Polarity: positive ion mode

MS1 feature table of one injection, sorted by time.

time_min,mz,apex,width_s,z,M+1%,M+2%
0.05,140.956,5.3e0,4,-,-,-
0.08,111.968,5.1e0,5,-,-,-
0.12,146.940,4.1e0,3,-,-,-
0.13,129.960,4.1e0,6,-,-,-
0.15,149.960,6.1e0,6,-,-,-
0.16,275.905,7.1e0,4,-,-,-
0.18,182.975,1.3e1,5,-,-,-
0.18,155.001,6.1e0,3,-,-,-
0.18,100.508,4.1e0,4,-,-,-
0.18,124.953,3.0e0,4,-,-,-
0.19,186.956,2.6e1,7,-,-,-
0.19,241.887,1.2e1,3,-,-,-
0.19,112.957,8.1e0,3,-,-,-
0.19,137.973,3.0e0,5,-,-,-
0.19,102.090,1.0e1,5,-,-,-
0.20,111.967,4.1e0,2,-,-,-
0.21,114.973,1.4e1,4,-,-,-
0.22,145.936,1.8e1,9,-,-,-
0.22,112.967,1.3e1,4,-,-,-
0.24,142.959,1.0e1,4,-,-,-
0.25,101.969,5.1e0,3,-,-,-
0.26,111.973,9.1e0,3,-,-,-
0.27,169.976,4.1e0,3,-,-,-
0.30,112.962,8.1e0,7,-,-,-
0.30,185.991,4.1e0,2,-,-,-
0.30,143.963,2.2e1,6,-,-,-
0.30,114.974,7.4e0,4,-,-,-
0.30,118.943,5.9e0,6,-,-,-
0.33,184.991,8.1e0,4,-,-,-
0.33,107.953,8.1e0,5,-,-,-
0.33,102.021,7.1e0,3,-,-,-
0.34,241.887,1.0e1,5,-,-,-
0.35,156.976,5.1e0,5,-,-,-
0.38,139.964,1.0e1,8,-,-,-
0.39,281.041,5.1e0,7,-,-,-
0.39,111.974,5.1e0,5,-,-,-
0.40,126.954,2.0e0,6,-,-,-
0.41,130.968,3.6e1,7,-,-,-
0.41,258.893,1.4e1,5,-,-,-
0.43,208.952,4.1e0,6,-,-,-
0.44,118.951,4.1e0,3,-,-,-
0.45,158.005,8.6e0,6,-,-,-
0.47,186.962,2.4e1,8,-,-,-
0.47,213.926,2.0e0,3,-,-,-
0.49,149.032,3.0e0,6,-,-,-
0.49,111.029,3.0e0,5,-,-,-
0.49,115.941,2.0e0,4,-,-,-
0.51,112.963,7.1e0,4,-,-,-
0.52,107.952,6.1e0,5,-,-,-
0.52,119.052,2.0e0,3,-,-,-
0.54,135.947,1.1e1,4,-,-,-
0.57,114.958,6.2e0,4,-,-,-
0.58,140.996,6.1e0,5,-,-,-
0.60,143.961,2.1e1,7,-,-,-
0.61,115.964,6.1e0,2,-,-,-
0.61,124.962,4.1e0,6,-,-,-
0.62,154.976,6.2e0,4,-,-,-
0.63,145.936,2.4e1,5,-,-,-
0.63,111.030,5.1e0,4,-,-,-
0.63,186.960,2.7e1,3,-,-,-
0.65,107.948,6.1e0,5,-,-,-
0.69,272.946,2.0e1,4,-,-,-
0.70,265.932,2.9e1,3,-,-,-
0.70,557.862,2.8e1,3,-,-,-
0.70,105.005,1.9e1,2,-,-,-
0.70,156.018,1.5e1,2,-,-,-
0.71,441.879,3.4e1,3,-,-,-
0.71,701.799,3.3e1,3,-,-,-
0.71,442.887,3.1e1,3,-,-,-
0.71,327.908,2.8e1,3,-,-,-
0.71,170.064,2.6e1,3,-,-,-
0.71,152.036,2.2e1,3,-,-,-
0.71,116.987,1.3e1,4,-,-,-
0.71,102.025,1.0e1,4,-,-,-
0.72,555.868,2.8e1,3,-,-,-
0.72,296.941,2.3e1,3,-,-,-
0.72,145.945,1.6e1,3,-,-,-
0.72,732.762,6.1e0,3,-,-,-
0.73,224.900,1.8e1,3,-,-,-
0.73,286.892,7.9e0,4,-,-,-
0.79,863.590,2.7e1,3,-,-,-
0.83,298.996,3.2e1,4,-,-,-
0.83,116.037,2.1e1,2,-,-,-
0.85,131.057,3.4e1,3,-,-,-
0.88,671.847,4.1e0,4,-,-,-
0.89,116.040,2.4e1,3,-,-,-
0.89,166.912,1.2e1,3,-,-,-
0.90,513.134,2.7e1,3,-,-,-
0.90,591.059,1.5e1,3,-,-,-
0.93,161.097,3.2e1,4,-,-,-
0.94,115.041,3.0e1,4,-,-,-
0.94,709.226,1.5e1,3,-,-,-
0.95,294.011,1.8e1,4,-,-,-
0.96,133.061,2.0e1,3,-,-,-
0.96,721.082,1.9e1,2,-,-,-
1.00,275.994,3.4e1,5,-,-,-
1.00,203.060,9.1e0,5,-,-,-
1.01,591.976,6.2e0,4,-,-,-
1.01,205.955,2.4e1,4,-,-,-
1.02,499.117,1.8e1,4,-,-,-
1.03,141.964,1.8e1,4,-,-,-
1.04,348.080,1.6e1,5,-,-,-
1.06,836.120,4.1e0,5,-,-,-
1.08,277.033,3.4e1,5,-,-,-
1.08,315.935,9.1e0,4,-,-,-
1.09,134.051,1.3e1,3,-,-,-
1.09,114.969,4.1e0,4,-,-,-
1.10,157.014,3.1e1,6,-,-,-
1.10,185.006,2.6e1,8,-,-,-
1.10,205.958,2.5e1,8,-,-,-
1.11,147.083,1.4e1,4,-,-,-
1.11,369.012,1.3e1,6,-,-,-
1.12,105.111,9.1e0,3,-,-,-
1.12,241.943,9.1e0,4,-,-,-
1.12,186.018,5.1e0,4,-,-,-
1.13,265.015,1.1e1,5,-,-,-
1.13,145.050,1.1e1,4,-,-,-
1.14,383.076,2.8e1,5,-,-,-
1.14,115.044,1.6e1,9,-,-,-
1.14,139.047,1.3e1,6,-,-,-
1.14,175.122,6.7e0,4,-,-,-
1.15,247.967,9.0e0,4,-,-,-
1.15,111.045,5.1e0,6,-,-,-
1.17,276.119,2.9e1,3,-,-,-
1.18,175.133,3.0e0,5,-,-,-
1.18,275.998,2.7e1,3,-,-,-
1.18,130.971,1.5e1,3,-,-,-
1.18,219.097,5.2e0,5,-,-,-
1.19,105.111,5.1e0,3,-,-,-
1.19,247.991,3.0e0,2,-,-,-
1.20,128.954,2.7e1,4,-,-,-
1.20,115.967,8.4e0,2,-,-,-
1.21,130.050,2.0e1,8,-,-,-
1.22,101.024,8.1e0,5,-,-,-
1.22,105.967,2.0e0,5,-,-,-
1.23,397.050,8.1e0,7,-,-,-
1.23,172.979,6.3e0,3,-,-,-
1.23,144.980,5.1e0,5,-,-,-
1.23,158.008,4.1e0,5,-,-,-
1.24,110.004,3.0e0,5,-,-,-
1.25,102.090,6.2e0,6,-,-,-
1.25,119.093,6.1e0,6,-,-,-
1.25,225.924,3.0e0,4,-,-,-
1.27,128.949,2.2e1,5,-,-,-
1.27,365.118,2.2e1,2,-,-,-
1.28,145.055,6.1e0,4,-,-,-
1.29,104.110,3.0e1,11,-,-,-
1.29,115.048,1.7e1,5,-,-,-
1.29,101.028,1.6e1,5,-,-,-
1.29,169.994,1.3e1,3,-,-,-
1.29,127.039,8.1e0,3,-,-,-
1.29,215.971,4.1e0,5,-,-,-
1.30,386.031,1.9e1,3,-,-,-
1.30,143.031,1.2e1,3,-,-,-
1.30,145.927,8.1e0,4,-,-,-
1.30,341.972,3.0e0,5,-,-,-
1.31,308.094,1.1e1,3,-,-,-
1.32,322.088,1.6e1,4,-,-,-
1.33,161.095,3.3e1,4,-,-,-
1.33,124.040,1.2e1,3,-,-,-
1.34,130.971,2.3e1,9,-,-,-
1.34,125.024,9.1e0,5,-,-,-
1.36,113.023,1.5e1,4,-,-,-
1.36,480.921,3.0e0,2,-,-,-
1.37,169.017,3.3e1,6,-,-,-
1.37,141.024,1.1e1,4,-,-,-
1.37,102.094,7.1e0,6,-,-,-
1.38,158.965,2.6e1,13,-,-,-
1.39,112.968,5.1e0,3,-,-,-
1.40,152.054,8.1e0,4,-,-,-
1.40,272.962,4.7e0,2,-,-,-
1.40,175.030,1.2e1,4,-,-,-
1.40,107.965,3.0e0,4,-,-,-
1.40,102.016,3.0e0,3,-,-,-
1.41,314.967,1.0e1,6,-,-,-
1.42,128.957,2.6e1,4,-,-,-
1.42,308.942,4.1e0,4,-,-,-
1.42,131.035,4.1e0,4,-,-,-
1.42,147.943,3.0e0,4,-,-,-
1.43,104.055,2.1e1,4,-,-,-
1.43,134.042,9.1e0,4,-,-,-
1.43,447.974,3.0e0,3,-,-,-
1.44,381.075,2.1e1,7,-,-,-
1.44,128.030,5.1e0,4,-,-,-
1.44,538.150,3.0e0,5,-,-,-
1.47,463.988,1.9e1,5,-,-,-
1.47,187.026,1.1e1,4,-,-,-
1.47,299.967,6.1e0,5,-,-,-
1.47,203.053,5.9e0,5,-,-,-
1.47,137.047,4.1e0,5,-,-,-
1.48,447.985,1.5e1,3,-,-,-
1.48,102.130,4.5e0,5,-,-,-
1.48,149.066,4.1e0,5,-,-,-
1.49,442.985,3.2e1,3,-,-,-
1.49,247.135,2.3e1,4,-,-,-
1.50,156.969,6.0e0,8,-,-,-
1.51,155.976,5.1e0,2,-,-,-
1.51,118.086,4.1e0,4,-,-,-
1.51,263.969,2.3e1,5,-,-,-
1.51,115.040,1.0e1,3,-,-,-
1.52,291.959,2.0e1,6,-,-,-
1.53,201.957,2.6e1,4,-,-,-
1.54,100.506,3.0e0,3,-,-,-
1.55,128.952,2.3e1,5,-,-,-
1.55,142.090,6.9e0,3,-,-,-
1.55,333.165,3.0e0,5,-,-,-
1.56,114.977,1.1e1,3,-,-,-
1.56,102.092,9.1e0,2,-,-,-
1.56,187.023,6.2e0,3,-,-,-
1.56,100.952,3.0e0,2,-,-,-
1.57,107.953,2.0e0,3,-,-,-
1.58,185.950,1.0e1,3,-,-,-
1.58,268.986,3.0e0,5,-,-,-
1.59,130.968,3.0e1,3,-,-,-
1.59,113.968,2.7e1,8,-,-,-
1.59,322.590,6.1e0,4,-,-,-
1.60,130.051,3.4e1,6,-,-,-
1.60,186.084,2.0e0,3,-,-,-
1.61,170.082,9.6e0,4,-,-,-
1.61,332.149,3.0e0,3,-,-,-
1.61,171.029,3.0e0,6,-,-,-
1.62,128.039,3.0e0,3,-,-,-
1.62,179.061,3.0e0,3,-,-,-
1.64,171.029,3.0e0,6,-,-,-
1.66,104.108,5.6e0,3,-,-,-
1.66,224.084,4.1e0,4,-,-,-
1.67,102.013,3.0e0,4,-,-,-
1.67,100.962,3.0e0,4,-,-,-
1.68,111.030,8.2e0,3,-,-,-
1.68,140.992,4.1e0,9,-,-,-
1.69,197.903,5.1e0,2,-,-,-
1.70,127.042,7.1e0,5,-,-,-
1.70,135.943,6.7e0,4,-,-,-
1.73,231.971,4.1e0,4,-,-,-
1.73,102.059,3.3e0,5,-,-,-
1.73,182.972,8.1e0,4,-,-,-
1.73,644.156,5.1e0,3,-,-,-
1.74,117.934,9.1e0,3,-,-,-
1.74,207.066,3.0e0,3,-,-,-
1.75,190.073,1.2e1,5,-,-,-
1.75,115.965,6.1e0,4,-,-,-
1.75,163.950,4.1e0,5,-,-,-
1.76,158.014,6.1e0,8,-,-,-
1.77,107.950,4.1e0,4,-,-,-
1.77,288.982,4.1e0,5,-,-,-
1.78,259.956,4.1e0,4,-,-,-
1.78,269.162,2.0e0,4,-,-,-
1.79,275.901,7.1e0,4,-,-,-
1.79,516.118,4.1e0,6,-,-,-
1.80,130.051,2.7e1,8,-,-,-
1.80,514.141,2.4e1,5,-,-,-
1.81,643.175,3.4e1,4,-,-,-
1.81,186.962,1.6e1,4,-,-,-
1.82,538.148,8.1e0,6,-,-,-
1.82,128.034,3.0e0,4,-,-,-
1.84,101.964,6.1e0,5,-,-,-
1.84,241.891,3.5e0,5,-,-,-
1.84,389.003,3.0e0,3,-,-,-
1.85,145.014,1.8e1,3,-,-,-
1.85,115.038,5.1e0,4,-,-,-
1.86,817.979,2.0e0,4,-,-,-
1.87,149.036,4.1e0,5,-,-,-
1.88,275.017,1.3e1,4,-,-,-
1.88,269.572,9.1e0,4,-,-,-
1.89,130.054,2.7e1,4,-,-,-
1.89,361.004,1.2e1,5,-,-,-
1.89,112.959,3.0e0,4,-,-,-
1.91,112.021,2.0e0,4,-,-,-
1.92,169.017,2.4e1,4,-,-,-
1.92,142.054,1.2e1,3,-,-,-
1.92,188.046,4.1e0,4,-,-,-
1.93,241.160,2.7e1,9,-,-,-
1.93,179.066,5.1e0,7,-,-,-
1.94,141.966,3.5e1,4,-,-,-
1.95,114.974,9.1e0,4,-,-,-
1.96,446.160,4.1e0,3,-,-,-
1.98,120.077,4.1e0,4,-,-,-
1.99,130.050,8.1e0,6,-,-,-
2.00,113.965,3.5e1,17,-,-,-
2.00,128.955,3.5e1,29,-,-,-
2.01,102.007,3.0e0,3,-,-,-
2.02,233.148,1.8e1,4,-,-,-
2.03,229.980,3.0e0,4,-,-,-
2.03,145.052,3.0e0,6,-,-,-
2.05,258.152,9.1e0,3,-,-,-
2.08,114.974,1.4e1,7,-,-,-
2.08,158.004,1.3e1,4,-,-,-
2.08,115.964,8.1e0,4,-,-,-
2.08,102.057,3.0e0,3,-,-,-
2.09,130.966,3.2e1,3,-,-,-
2.09,139.988,7.1e0,4,-,-,-
2.09,100.505,4.1e0,4,-,-,-
2.10,128.951,2.6e1,3,-,-,-
2.10,139.022,4.1e0,3,-,-,-
2.13,182.084,3.0e0,4,-,-,-
2.14,111.020,1.1e1,7,-,-,-
2.16,241.164,1.2e1,4,-,-,-
2.16,159.961,7.7e0,7,-,-,-
2.16,131.975,4.1e0,4,-,-,-
2.16,348.137,3.0e0,4,-,-,-
2.17,111.983,1.0e1,7,-,-,-
2.18,100.509,6.1e0,3,-,-,-
2.18,104.112,3.5e0,4,-,-,-
2.18,163.947,2.0e0,4,-,-,-
2.19,112.015,4.1e0,4,-,-,-
2.20,261.144,2.5e1,2,-,-,-
2.20,129.048,2.0e0,4,-,-,-
2.23,111.025,1.6e1,3,-,-,-
2.24,150.056,1.4e1,3,-,-,-
2.25,613.165,2.0e0,5,-,-,-
2.26,179.071,5.1e0,4,-,-,-
2.26,139.954,4.1e0,5,-,-,-
2.27,186.963,2.5e1,7,-,-,-
2.27,152.067,4.1e0,4,-,-,-
2.27,158.006,1.5e1,3,-,-,-
2.27,197.917,3.0e0,5,-,-,-
2.27,100.008,3.0e0,4,-,-,-
2.28,130.971,3.5e1,12,-,-,-
2.28,209.052,9.1e0,3,-,-,-
2.28,102.092,8.1e0,7,-,-,-
2.28,169.979,7.1e0,4,-,-,-
2.29,114.971,9.8e0,8,-,-,-
2.29,125.980,4.1e0,3,-,-,-
2.30,142.967,6.1e0,4,-,-,-
2.32,130.967,3.2e1,10,-,-,-
2.32,171.983,4.1e0,5,-,-,-
2.33,159.963,9.1e0,4,-,-,-
2.33,243.033,4.1e0,3,-,-,-
2.35,145.931,1.2e1,5,-,-,-
2.35,142.053,3.0e0,2,-,-,-
2.36,115.965,1.1e1,3,-,-,-
2.36,112.961,1.0e1,6,-,-,-
2.36,208.949,5.1e0,3,-,-,-
2.38,102.090,7.1e0,3,-,-,-
2.38,158.006,1.7e1,4,-,-,-
2.38,202.957,1.1e1,4,-,-,-
2.38,159.970,9.1e0,3,-,-,-
2.38,130.008,8.1e0,6,-,-,-
2.39,194.111,3.0e0,3,-,-,-
2.40,143.043,5.1e0,4,-,-,-
2.41,139.966,3.0e0,3,-,-,-
2.42,321.098,1.5e1,4,-,-,-
2.42,115.970,1.0e1,3,-,-,-
2.42,210.933,5.1e0,5,-,-,-
2.42,241.912,2.0e0,3,-,-,-
2.44,158.003,1.4e1,11,-,-,-
2.45,215.136,7.1e0,4,-,-,-
2.46,112.959,1.1e1,5,-,-,-
2.46,155.013,6.3e0,3,-,-,-
2.48,169.978,6.1e0,3,-,-,-
2.49,114.974,1.0e1,7,-,-,-
2.49,102.096,7.1e0,4,-,-,-
2.50,279.108,8.1e0,3,-,-,-
2.50,185.991,5.1e0,5,-,-,-
2.52,139.962,2.0e0,5,-,-,-
2.53,115.967,1.0e1,5,-,-,-
2.54,126.959,3.0e0,4,-,-,-
2.55,138.982,3.0e0,3,-,-,-
2.55,131.053,3.0e1,3,-,-,-
2.55,149.065,2.3e1,3,-,-,-
2.56,107.047,5.1e0,4,-,-,-
2.58,153.137,3.0e0,4,-,-,-
2.59,102.090,4.2e0,4,-,-,-
2.60,159.965,7.1e0,4,-,-,-
2.60,100.512,4.1e0,4,-,-,-
2.61,117.938,6.1e0,5,-,-,-
2.64,111.021,1.8e1,15,-,-,-
2.64,114.972,1.0e1,8,-,-,-
2.64,201.958,2.0e0,5,-,-,-
2.65,155.034,2.3e1,3,-,-,-
2.66,371.007,1.6e1,3,-,-,-
2.66,261.037,1.3e1,3,-,-,-
2.66,117.102,8.1e0,3,-,-,-
2.66,295.126,2.0e0,4,-,-,-
2.67,159.972,1.1e1,5,-,-,-
2.67,405.185,4.1e0,4,-,-,-
2.69,281.156,2.5e1,5,-,-,-
2.70,143.961,8.2e0,5,-,-,-
2.70,112.018,7.1e0,7,-,-,-
2.71,221.127,2.1e1,3,-,-,-
2.71,130.015,5.3e0,4,-,-,-
2.71,130.012,8.1e0,3,-,-,-
2.72,208.951,4.1e0,2,-,-,-
2.74,516.252,5.9e0,4,-,-,-
2.75,115.966,8.1e0,9,-,-,-
2.75,202.953,6.1e0,4,-,-,-
2.77,117.943,9.7e0,3,-,-,-
2.77,124.960,3.0e0,7,-,-,-
2.77,116.071,6.1e0,3,-,-,-
2.78,158.083,1.0e1,5,-,-,-
2.79,114.969,1.3e1,8,-,-,-
2.80,139.990,6.1e0,3,-,-,-
2.81,112.960,1.0e1,9,-,-,-
2.81,102.093,6.1e0,5,-,-,-
2.82,183.986,2.0e0,6,-,-,-
2.82,172.961,2.0e0,4,-,-,-
2.83,112.022,8.1e0,4,-,-,-
2.83,139.021,6.1e0,3,-,-,-
2.84,184.956,4.1e0,4,-,-,-
2.86,203.144,2.8e1,3,-,-,-
